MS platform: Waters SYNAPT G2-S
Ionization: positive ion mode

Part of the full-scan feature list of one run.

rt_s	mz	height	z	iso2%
863	789.634	7.1e2	-	-
863	158.958	5.9e2	-	-
863	733.571	5.7e2	-	-
863	787.612	5.5e2	-	-
863	720.539	5.5e2	-	-
865	522.611	3.0e3	1	-
865	258.898	1.1e3	-	-
865	706.535	8.4e2	-	-
865	105.947	8.0e2	-	-
865	551.519	7.6e2	-	-
865	232.808	6.9e2	-	-
865	621.395	6.6e2	-	-
865	577.464	5.4e2	-	-
866	691.515	1.8e3	1	-
866	242.922	9.2e2	-	-
866	122.918	8.3e2	-	-
866	747.573	8.0e2	-	-
866	693.553	7.8e2	-	-
866	451.184	6.0e2	-	-
866	703.524	6.0e2	-	-
866	188.090	6.0e2	-	-
866	871.215	5.7e2	-	-
866	429.096	5.3e2	-	-
866	158.090	5.3e2	-	-
868	752.615	2.5e3	1	-
868	720.551	6.9e2	-	-
873	338.344	5.2e3	1	-
873	122.957	1.2e3	-	-
873	321.315	6.0e2	-	-
875	139.981	2.9e4	-	-
875	141.977	1.1e4	1	12
875	115.957	5.0e3	-	-
875	250.860	4.6e3	-	-
875	90.500	3.8e3	-	-
875	99.962	3.5e3	-	-
875	165.985	3.1e3	-	-
875	126.953	2.8e3	-	-
875	143.953	2.5e3	-	-
875	99.505	1.9e3	-	-
875	102.947	1.8e3	-	-
